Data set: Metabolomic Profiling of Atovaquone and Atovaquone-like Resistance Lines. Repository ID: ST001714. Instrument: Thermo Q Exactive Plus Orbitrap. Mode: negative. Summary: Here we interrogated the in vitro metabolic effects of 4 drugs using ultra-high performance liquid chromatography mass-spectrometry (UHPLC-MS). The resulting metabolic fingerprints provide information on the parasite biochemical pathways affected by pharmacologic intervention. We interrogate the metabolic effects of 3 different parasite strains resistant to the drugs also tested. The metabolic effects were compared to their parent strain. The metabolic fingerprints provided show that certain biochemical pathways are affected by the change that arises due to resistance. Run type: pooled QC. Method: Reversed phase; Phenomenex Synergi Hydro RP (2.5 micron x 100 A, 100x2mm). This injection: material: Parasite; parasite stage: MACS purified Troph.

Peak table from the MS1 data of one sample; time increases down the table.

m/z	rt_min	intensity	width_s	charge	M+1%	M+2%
393.968	19.42	1.9e5	6	-	-	-
274.203	19.42	1.5e5	8	-	-	-
788.944	19.42	1.4e5	6	-	-	-
551.407	19.42	1.4e5	8	-	-	-
990.153	19.42	1.2e5	6	1	30	-
347.234	19.42	1.2e5	10	-	-	-
497.360	19.42	9.2e4	10	-	-	-
285.126	19.43	5.4e5	5	1	16	-
316.250	19.43	3.1e5	6	1	22	-
335.211	19.43	2.3e5	14	-	-	-
305.208	19.43	1.7e5	6	-	-	-
426.219	19.43	1.2e5	6	-	-	-
391.274	19.43	1.2e5	19	-	-	-
486.240	19.43	1.1e5	5	-	-	-
405.259	19.43	1.0e5	12	-	-	-
580.434	19.43	1.0e5	8	1	37	-
336.218	19.43	9.9e4	44	-	-	-
494.397	19.43	9.5e4	8	-	-	-
337.208	19.43	9.2e4	13	-	-	-
347.211	19.43	9.1e4	8	-	-	-
547.255	19.43	9.1e4	6	-	-	-
293.187	19.44	1.2e5	7	-	-	-
549.391	19.44	9.5e4	6	-	-	-
316.169	19.45	8.6e4	7	-	-	-
323.271	19.46	1.7e5	8	1	20	-
470.397	19.46	9.4e4	13	-	-	-
419.292	19.47	1.1e5	9	1	27	-
330.184	19.47	1.1e5	7	-	-	-
384.240	19.48	1.5e5	8	-	-	-
294.208	19.48	1.4e5	18	-	-	-
435.270	19.48	1.0e5	5	-	-	-
425.266	19.48	9.7e4	9	-	-	-
330.229	19.49	5.6e5	12	1	19	-
544.966	19.49	3.1e5	5	1	13	-
464.302	19.49	2.9e5	6	1	24	-
425.339	19.49	2.2e5	12	1	26	-
358.224	19.49	1.7e5	85	-	-	-
682.397	19.49	1.5e5	5	1	43	-
386.255	19.49	1.3e5	22	-	-	-
382.260	19.49	1.3e5	28	-	-	-
362.282	19.49	1.1e5	8	-	-	-
457.365	19.49	1.1e5	12	1	27	-
251.153	19.49	8.7e4	5	-	-	-
459.203	19.50	2.2e5	6	1	29	-
887.424	19.50	1.8e5	4	1	56	-
501.250	19.51	2.8e5	6	1	30	-
439.318	19.51	1.4e5	12	1	23	-
471.362	19.51	1.2e5	8	1	23	-
640.350	19.51	1.1e5	7	1	46	-
491.347	19.51	9.1e4	7	-	-	-
252.161	19.52	2.8e5	8	1	13	-
449.174	19.52	2.8e5	6	1	26	29
395.244	19.52	2.7e5	6	1	22	-
515.368	19.52	2.6e5	8	1	28	-
510.228	19.52	1.8e5	6	1	26	-
290.176	19.52	1.8e5	6	-	-	-
823.549	19.52	1.5e5	5	1	55	-
257.176	19.52	1.3e5	6	-	-	-
318.229	19.52	1.0e5	15	-	-	-
306.184	19.52	8.8e4	13	-	-	-
740.512	19.53	5.7e5	5	1	51	13
514.372	19.53	1.4e5	6	-	-	-
609.522	19.53	1.3e5	6	1	40	-
463.337	19.53	1.0e5	7	-	-	-
350.897	19.54	1.4e5	6	-	-	-
432.331	19.55	5.1e5	8	1	22	-
408.310	19.55	3.5e5	7	1	22	-
387.328	19.55	3.3e5	6	-	-	-
314.939	19.55	2.9e5	6	-	-	-
316.936	19.55	2.8e5	6	1	17	33
431.335	19.55	2.5e5	6	1	14	45
653.621	19.55	1.1e5	5	1	47	-
348.900	19.55	1.1e5	6	-	-	-
422.295	19.55	8.8e4	7	-	-	-
270.208	19.56	5.4e5	16	1	16	-
277.145	19.56	3.3e5	7	1	20	-
439.354	19.56	1.6e5	11	1	32	-
328.250	19.56	1.1e5	8	-	-	-
332.905	19.56	9.7e4	8	-	-	-
334.902	19.57	1.2e5	9	-	-	-
349.227	19.58	2.2e5	7	-	-	-
350.234	19.58	1.8e5	29	-	-	-
543.363	19.58	9.7e4	7	1	29	-
421.271	19.59	2.1e5	11	1	25	-
314.234	19.59	1.8e5	8	1	18	-
487.301	19.59	1.6e5	6	1	26	-
362.255	19.59	8.9e4	6	-	-	-
838.941	19.60	1.2e5	5	-	-	-
396.972	19.60	8.8e4	5	-	-	-
418.967	19.61	2.9e5	5	-	-	-
317.200	19.61	2.7e5	5	1	15	37
412.271	19.61	1.8e5	11	1	22	-
401.258	19.62	2.2e5	6	1	26	30
365.281	19.62	1.5e5	7	1	24	-
508.376	19.62	1.1e5	6	1	28	-
269.131	19.62	1.0e5	5	-	-	-
342.265	19.62	8.6e4	8	-	-	-
351.266	19.63	4.0e5	8	-	-	-
279.244	19.63	1.8e5	5	1	17	-
394.308	19.64	3.7e5	10	1	25	-
409.308	19.64	1.8e5	7	1	31	-
430.365	19.66	5.5e5	7	1	27	-
256.228	19.66	2.4e5	6	1	16	-
337.250	19.66	1.8e5	9	1	22	-
338.234	19.66	1.4e5	22	-	-	-
370.344	19.66	1.0e5	6	-	-	-
370.216	19.67	1.6e5	6	1	27	33
292.205	19.67	1.1e5	6	-	-	-
480.417	19.67	8.5e4	9	-	-	-
368.245	19.68	2.2e5	26	-	-	-
358.260	19.68	3.9e5	6	1	19	-
484.412	19.68	1.8e5	8	1	31	-
512.407	19.68	1.8e5	5	1	28	-
313.250	19.68	1.7e5	15	-	-	-
424.307	19.68	1.2e5	5	-	-	-
377.294	19.68	8.8e4	7	-	-	-
565.423	19.69	5.3e5	8	1	34	-
644.381	19.69	4.1e5	9	1	37	-
487.412	19.69	3.3e5	4	1	30	-
601.528	19.69	2.1e5	4	1	31	-
334.208	19.69	1.9e5	6	-	-	-
511.376	19.69	1.4e5	7	1	30	-
369.313	19.69	1.1e5	7	-	-	-
596.465	19.69	1.1e5	7	1	36	-
514.423	19.69	1.0e5	9	1	34	-
565.470	19.70	2.0e5	5	1	33	-
459.345	19.70	1.9e5	5	1	25	-
529.422	19.70	1.8e5	5	-	-	-
568.433	19.70	1.1e5	6	-	-	-
501.391	19.70	9.8e4	6	-	-	-
349.220	19.70	9.5e4	6	-	-	-
421.156	19.71	5.1e5	5	1	21	32
572.501	19.71	2.5e5	5	1	32	-
396.276	19.71	2.3e5	12	1	24	-
586.481	19.71	2.2e5	6	1	35	-
326.164	19.71	2.1e5	6	-	-	-
350.217	19.71	1.8e5	6	-	-	-
531.402	19.71	1.6e5	5	1	31	-
252.197	19.71	1.5e5	27	-	-	-
497.396	19.71	1.4e5	6	-	-	-
612.331	19.71	1.3e5	5	1	38	-
529.386	19.71	1.2e5	6	-	-	-
479.311	19.71	9.5e4	6	-	-	-
308.200	19.72	4.6e5	6	1	15	34
291.198	19.72	4.0e5	5	-	-	-
360.240	19.72	3.9e5	6	1	19	-
389.303	19.72	3.1e5	6	1	21	13
582.449	19.72	2.6e5	6	1	38	-
584.465	19.72	2.1e5	6	1	38	-
499.376	19.72	2.0e5	6	1	27	-
257.166	19.72	1.4e5	6	-	-	-
586.517	19.72	8.7e4	4	-	-	-
594.964	19.73	4.9e5	5	1	12	-
359.256	19.73	4.8e5	8	1	17	-
513.391	19.73	4.6e5	6	1	29	-
515.407	19.73	4.1e5	6	1	28	-
469.438	19.73	2.9e5	20	1	29	-
415.355	19.73	2.8e5	8	1	22	-
352.250	19.73	2.7e5	15	1	21	-
438.359	19.73	2.3e5	7	1	27	-
530.418	19.73	2.1e5	5	1	27	-
391.274	19.73	2.0e5	15	1	19	-
279.208	19.73	2.0e5	9	-	-	-
567.439	19.73	1.8e5	6	1	21	-
321.219	19.73	1.8e5	5	-	-	-
320.223	19.73	1.7e5	10	-	-	-
583.434	19.73	1.6e5	6	1	29	-
336.207	19.73	1.4e5	7	-	-	-
387.287	19.73	1.1e5	18	-	-	-
600.460	19.73	1.1e5	6	1	32	-
526.423	19.73	1.0e5	6	-	-	-
598.481	19.73	9.7e4	6	-	-	-
542.418	19.73	8.7e4	5	-	-	-
668.394	19.74	3.6e5	5	1	39	-
555.438	19.74	2.9e5	5	1	30	-
535.373	19.74	2.3e5	5	1	24	-
638.512	19.75	1.1e5	6	1	37	-
636.497	19.75	1.1e5	7	1	32	-
634.481	19.75	1.0e5	7	1	39	-
652.492	19.77	9.1e4	6	1	38	-
388.233	19.78	5.3e5	6	1	15	-
403.274	19.78	1.1e5	10	1	30	-
443.965	19.79	3.1e5	5	-	-	-
308.223	19.79	2.7e5	8	1	21	-
387.236	19.79	2.6e5	7	-	-	-
355.261	19.79	2.4e5	12	1	21	-
696.413	19.79	2.3e5	5	1	44	-
364.211	19.79	2.0e5	7	1	17	-
427.318	19.79	2.0e5	12	1	25	-
283.239	19.79	1.6e5	7	-	-	-
437.303	19.79	1.6e5	30	1	25	-
606.449	19.79	1.4e5	5	1	34	-
359.211	19.79	1.2e5	6	-	-	-
554.418	19.79	9.9e4	6	-	-	-
359.185	19.79	9.3e4	6	-	-	-
888.938	19.79	9.1e4	5	-	-	-
323.234	19.80	4.2e5	7	1	21	-
383.256	19.80	3.7e5	7	1	22	-
494.397	19.80	3.0e5	5	1	30	-
370.260	19.80	2.1e5	13	1	17	-
449.174	19.80	1.2e5	24	1	27	31
250.181	19.80	8.5e4	7	-	-	-
546.428	19.81	6.0e5	5	1	37	6
291.160	19.81	1.5e5	9	-	-	-
332.245	19.82	2.0e5	7	1	20	-
441.297	19.82	1.8e5	8	1	22	-
460.332	19.82	1.4e5	7	1	23	26
556.307	19.82	1.0e5	7	1	29	-
501.250	19.82	9.1e4	24	-	-	-
527.433	19.83	4.0e5	5	1	36	-
484.376	19.83	2.9e5	7	1	31	-
490.365	19.83	2.7e5	7	1	33	-
299.190	19.84	4.2e5	7	1	17	33
286.203	19.84	1.2e5	9	-	-	-
356.281	19.84	1.2e5	8	1	20	-
635.549	19.86	4.0e5	5	1	38	7
489.213	19.86	9.2e4	8	-	-	-
264.164	19.87	3.6e5	5	1	13	-
660.058	19.87	1.1e5	5	-	-	-
254.249	19.87	8.8e4	7	-	-	-
477.353	19.88	5.4e5	7	1	23	-
318.905	19.88	4.1e5	5	-	-	-
265.229	19.88	3.9e5	6	1	15	-
468.845	19.88	3.7e5	5	1	9	27
560.826	19.88	3.5e5	7	1	16	82
462.854	19.88	3.2e5	5	-	-	-
316.908	19.88	3.0e5	5	-	-	-
297.219	19.88	2.8e5	8	1	18	-
504.890	19.88	2.6e5	6	1	14	80
476.357	19.88	2.5e5	7	-	-	-
441.370	19.88	2.1e5	6	1	24	-
493.867	19.88	2.1e5	6	-	-	-
427.282	19.88	2.0e5	12	1	23	-
320.902	19.88	1.9e5	6	-	-	-
558.829	19.88	1.8e5	6	-	-	-
453.332	19.88	1.7e5	13	1	23	-
474.880	19.88	1.4e5	6	-	-	-
502.893	19.88	1.4e5	6	-	-	-
476.877	19.88	1.3e5	5	-	-	-
801.210	19.88	1.3e5	4	1	30	70
489.873	19.88	1.2e5	6	-	-	-
564.820	19.88	1.2e5	6	-	-	-
383.292	19.88	1.1e5	24	-	-	-
334.180	19.88	1.0e5	8	-	-	-
656.027	19.88	1.0e5	6	-	-	-
301.206	19.88	9.1e4	5	-	-	-
516.926	19.88	9.0e4	6	-	-	-
658.024	19.88	8.9e4	6	-	-	-
495.864	19.88	8.5e4	6	-	-	-
491.870	19.89	2.5e5	6	-	-	-
271.192	19.89	9.4e4	5	-	-	-
337.287	19.90	3.8e5	7	1	21	-
330.229	19.91	4.0e5	7	1	17	-
318.185	19.91	2.6e5	6	1	17	36
328.250	19.91	1.7e5	11	1	21	-
373.263	19.91	1.6e5	6	-	-	-
395.256	19.91	1.4e5	7	1	26	-
335.211	19.92	4.6e5	7	1	18	31
328.213	19.92	3.4e5	6	1	19	-
335.271	19.92	1.9e5	11	1	22	-
654.543	19.92	1.4e5	5	1	35	-
302.234	19.93	4.8e5	7	1	17	-
250.145	19.93	1.5e5	11	-	-	-
919.231	19.93	1.2e5	15	-	-	-
351.302	19.93	9.7e4	7	-	-	-
358.260	19.96	6.1e5	7	1	19	-
313.079	19.96	3.9e5	5	1	6	12
463.319	19.96	1.9e5	7	1	23	-
457.365	19.97	1.6e5	10	1	30	-
438.359	19.98	4.5e5	7	1	26	-
361.271	19.98	4.2e5	6	1	20	-
264.197	19.98	3.2e5	10	1	18	-
468.964	19.98	3.2e5	6	-	-	-
401.258	19.98	2.1e5	6	1	21	29
340.250	19.98	2.0e5	12	1	19	-
644.961	19.99	5.7e5	5	1	14	-
347.234	19.99	4.1e5	6	1	23	-
320.200	19.99	3.1e5	10	1	17	32
479.386	19.99	2.4e5	8	1	31	-
277.145	19.99	2.3e5	6	1	17	-
365.281	19.99	1.9e5	10	1	26	-
332.224	19.99	1.7e5	7	1	21	-
292.192	20.00	3.0e5	5	1	17	-
413.198	20.00	1.6e5	10	1	27	-
263.165	20.00	1.3e5	6	-	-	-
511.375	20.00	1.3e5	10	-	-	-
656.560	20.00	1.1e5	9	1	33	-
489.213	20.00	1.0e5	6	1	29	-
296.223	20.01	2.5e5	8	1	21	-
433.346	20.01	2.5e5	12	1	23	-
451.318	20.01	1.5e5	14	1	25	-
338.271	20.01	1.3e5	7	1	20	-
465.298	20.01	9.1e4	11	-	-	-
412.290	20.01	8.9e4	16	-	-	-
453.298	20.02	1.9e5	7	1	24	-
329.281	20.02	1.5e5	13	1	19	-
387.243	20.02	1.3e5	15	1	24	32
393.277	20.03	5.2e5	6	1	26	-
460.332	20.03	1.1e5	7	1	21	29
332.200	20.03	1.0e5	6	-	-	-
484.376	20.04	1.6e5	7	1	29	-
448.307	20.05	2.2e5	6	1	32	-
411.287	20.06	3.6e5	18	-	-	-
288.218	20.06	2.3e5	7	1	16	-
314.234	20.06	1.5e5	7	1	21	-
310.239	20.07	3.0e5	6	1	18	-
399.323	20.07	2.8e5	15	-	-	-
429.297	20.07	2.1e5	15	1	22	15
405.253	20.07	1.6e5	7	1	18	25
429.370	20.07	1.4e5	12	1	26	-
344.264	20.07	1.1e5	10	-	-	-
405.276	20.07	9.1e4	16	-	-	-
302.190	20.08	2.7e5	6	1	20	34
475.225	20.08	1.5e5	24	-	-	-
447.336	20.08	1.1e5	6	-	-	-
471.381	20.09	2.1e5	8	1	24	-
533.433	20.09	2.0e5	5	1	34	-
493.365	20.09	1.1e5	7	-	-	-
345.232	20.09	8.7e4	6	-	-	-
369.276	20.10	6.0e5	8	1	21	-
354.265	20.10	3.5e5	11	1	23	-
309.255	20.11	1.0e5	7	-	-	-
517.439	20.11	9.6e4	16	-	-	-
459.203	20.11	9.3e4	24	1	28	-
413.104	20.12	5.4e5	5	1	23	7
371.292	20.12	3.2e5	14	1	23	-
272.223	20.12	2.9e5	6	1	17	-
473.125	20.12	1.7e5	5	1	29	-
416.277	20.12	1.5e5	7	-	-	-
449.303	20.12	1.2e5	20	1	25	-
389.258	20.13	5.6e5	7	1	23	31
401.303	20.13	5.2e5	8	1	22	-
353.281	20.13	4.0e5	19	1	23	-
485.233	20.13	2.3e5	7	1	24	-
377.258	20.13	1.5e5	8	1	19	35
441.297	20.13	1.4e5	8	1	27	-
441.334	20.13	1.1e5	13	1	26	-
561.446	20.13	1.1e5	16	1	37	-
580.434	20.13	9.0e4	8	1	41	-
444.309	20.14	1.1e5	9	1	19	-
391.274	20.16	6.4e5	7	1	21	31
487.249	20.16	2.2e5	8	1	29	-
493.962	20.16	2.1e5	6	-	-	-
418.293	20.16	1.9e5	8	-	-	-
355.297	20.17	1.3e5	14	1	23	-
255.208	20.17	8.8e4	15	-	-	-
371.256	20.18	1.5e5	12	1	20	-
361.250	20.18	1.3e5	7	1	23	-
443.386	20.19	1.3e5	13	1	26	-
465.334	20.21	1.3e5	26	1	26	-
466.366	20.21	1.2e5	6	1	32	-
262.181	20.21	9.6e4	6	-	-	-
305.176	20.21	8.6e4	5	-	-	-
399.287	20.22	4.2e5	7	1	23	-
407.281	20.22	2.3e5	6	1	24	-
376.233	20.22	1.7e5	5	1	13	-
339.266	20.22	1.4e5	7	1	18	-
473.396	20.22	1.0e5	25	1	25	-
467.302	20.22	9.8e4	6	1	28	-
457.402	20.22	9.2e4	7	1	29	-
437.339	20.23	2.4e5	7	1	27	-
694.958	20.24	4.7e5	6	1	15	-
288.218	20.25	2.4e5	9	1	14	-
297.153	20.25	1.8e5	7	1	18	-
335.211	20.25	1.5e5	11	-	-	-
411.324	20.25	1.3e5	12	-	-	-
285.207	20.25	1.1e5	6	-	-	-
529.348	20.25	8.7e4	6	1	26	-
568.543	20.29	5.9e5	9	1	38	8
481.402	20.29	3.0e5	9	1	31	-
375.266	20.29	2.6e5	7	1	27	-
405.314	20.29	1.4e5	18	1	20	-
393.349	20.31	4.5e5	7	1	28	-
340.214	20.31	2.7e5	6	1	19	-
397.308	20.32	1.6e5	9	1	21	-
425.339	20.33	6.4e5	7	1	26	3
359.256	20.34	3.1e5	6	1	18	-
408.259	20.34	1.3e5	6	1	16	-
447.324	20.34	8.6e4	6	1	39	-
518.961	20.36	1.2e5	6	-	-	-
254.249	20.39	1.9e5	6	1	17	-
298.239	20.39	1.1e5	8	1	17	-
337.287	20.40	4.0e5	16	1	23	-
269.213	20.40	3.8e5	8	1	18	-
463.301	20.40	1.6e5	7	1	25	-
419.293	20.40	1.5e5	20	1	18	-
477.334	20.40	1.1e5	8	1	28	-
401.258	20.42	2.5e5	5	1	20	29
298.203	20.42	2.4e5	6	1	18	-
676.164	20.42	1.2e5	18	-	-	-
455.386	20.43	5.9e5	7	1	28	3
309.175	20.44	3.1e5	6	1	16	-
415.355	20.45	3.4e5	9	1	25	-
385.344	20.46	2.1e5	6	1	25	-
427.282	20.46	1.8e5	9	1	22	-
498.428	20.47	8.9e4	29	1	28	-
355.297	20.48	4.6e5	8	1	21	-
325.287	20.48	2.7e5	6	1	21	-
361.263	20.48	2.7e5	6	1	19	35
328.250	20.48	2.5e5	7	1	20	-
